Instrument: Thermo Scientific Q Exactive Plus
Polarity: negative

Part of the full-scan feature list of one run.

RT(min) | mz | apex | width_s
1.28 | 279.0395 | 2.9e5 | 3
1.28 | 360.1421 | 2.7e5 | 3
1.28 | 281.1147 | 2.4e5 | 3
1.28 | 330.1313 | 1.8e5 | 3
1.28 | 441.1256 | 1.4e5 | 3
1.28 | 855.3124 | 1.3e5 | 3
1.28 | 583.1197 | 1.2e5 | 3
1.28 | 295.0941 | 1.2e5 | 5
1.28 | 221.0671 | 1.1e5 | 5
1.28 | 216.0315 | 9.7e4 | 4
1.28 | 299.1365 | 8.9e4 | 4
1.29 | 373.2098 | 3.1e5 | 4
1.29 | 186.9315 | 1.6e5 | 5
1.31 | 230.0674 | 2.1e5 | 4
1.32 | 258.1463 | 6.0e5 | 8
1.32 | 171.0415 | 4.7e5 | 5
1.32 | 195.0336 | 1.8e5 | 4
1.32 | 173.0822 | 1.6e5 | 4
1.32 | 144.0669 | 9.7e4 | 8
1.33 | 344.0770 | 5.7e5 | 4
1.33 | 306.0584 | 5.0e5 | 7
1.33 | 205.0357 | 4.4e5 | 4
1.35 | 116.9287 | 6.5e5 | 44
1.35 | 404.1051 | 5.4e5 | 6
1.35 | 215.1405 | 4.2e5 | 10
1.35 | 248.0545 | 3.9e5 | 6
1.35 | 161.9869 | 3.1e5 | 9
1.35 | 159.0666 | 2.9e5 | 6
1.35 | 277.1198 | 2.5e5 | 33
1.35 | 264.0284 | 2.0e5 | 6
1.35 | 277.0870 | 1.9e5 | 4
1.35 | 211.1093 | 1.9e5 | 10
1.35 | 504.1730 | 1.9e5 | 6
1.35 | 424.1367 | 1.7e5 | 6
1.35 | 88.0041 | 1.1e5 | 164
1.35 | 334.0053 | 1.1e5 | 5
1.35 | 266.0898 | 9.4e4 | 5
1.35 | 277.0059 | 9.0e4 | 5
1.36 | 447.1636 | 9.8e5 | 3
1.36 | 383.1230 | 9.1e5 | 4
1.36 | 420.1896 | 7.3e5 | 4
1.36 | 329.0857 | 5.4e5 | 3
1.36 | 522.1837 | 5.1e5 | 4
1.36 | 399.0968 | 4.8e5 | 4
1.36 | 226.0725 | 4.2e5 | 5
1.36 | 163.0404 | 3.6e5 | 5
1.36 | 325.0729 | 2.8e5 | 4
1.36 | 181.0639 | 2.1e5 | 5
1.36 | 119.0503 | 2.1e5 | 4
1.36 | 596.1347 | 1.9e5 | 3
1.36 | 470.2010 | 1.9e5 | 2
1.36 | 325.9977 | 1.8e5 | 6
1.36 | 302.0663 | 1.6e5 | 3
1.36 | 261.0321 | 1.5e5 | 6
1.36 | 474.0434 | 1.3e5 | 4
1.36 | 461.0659 | 1.3e5 | 3
1.36 | 221.0063 | 1.3e5 | 4
1.36 | 324.9896 | 1.2e5 | 6
1.36 | 93.0346 | 1.2e5 | 5
1.36 | 224.0061 | 1.1e5 | 4
1.36 | 506.0635 | 1.1e5 | 4
1.36 | 345.1786 | 1.1e5 | 3
1.36 | 250.0586 | 1.0e5 | 3
1.36 | 776.2227 | 9.9e4 | 3
1.36 | 573.2515 | 9.4e4 | 3
1.37 | 564.1941 | 8.3e5 | 5
1.37 | 587.2315 | 3.1e5 | 3
1.37 | 629.2420 | 1.6e5 | 3
1.37 | 174.0775 | 1.5e5 | 6
1.37 | 545.2211 | 1.5e5 | 4
1.37 | 257.0784 | 1.5e5 | 6
1.37 | 490.1939 | 1.2e5 | 6
1.37 | 615.2628 | 1.2e5 | 3
1.37 | 266.0999 | 1.1e5 | 3
1.37 | 270.1101 | 9.5e4 | 5
1.37 | 580.2257 | 9.3e4 | 5
1.37 | 225.0884 | 8.8e4 | 12
1.39 | 481.0873 | 3.3e5 | 5
1.39 | 238.0725 | 1.9e5 | 5
1.39 | 463.1592 | 1.9e5 | 6
1.39 | 419.0968 | 1.8e5 | 4
1.39 | 288.1207 | 1.1e5 | 5
1.40 | 287.8365 | 6.8e5 | 3
1.40 | 304.1518 | 6.7e5 | 4
1.40 | 360.0720 | 4.6e5 | 5
1.40 | 373.2097 | 3.8e5 | 5
1.40 | 331.1628 | 3.8e5 | 5
1.40 | 501.1469 | 3.7e5 | 6
1.40 | 495.1834 | 1.0e5 | 5
1.40 | 275.0713 | 9.3e4 | 5
1.41 | 219.0777 | 2.4e5 | 5
1.41 | 191.0566 | 1.1e5 | 8
1.43 | 115.0038 | 4.8e5 | 5
1.43 | 318.1675 | 3.0e5 | 5
1.43 | 117.0140 | 1.2e5 | 7
1.43 | 254.0709 | 1.2e5 | 6
1.44 | 346.1624 | 5.2e5 | 5
1.44 | 244.1306 | 4.4e5 | 5
1.44 | 117.0148 | 2.1e5 | 6
1.44 | 296.1004 | 1.2e5 | 5
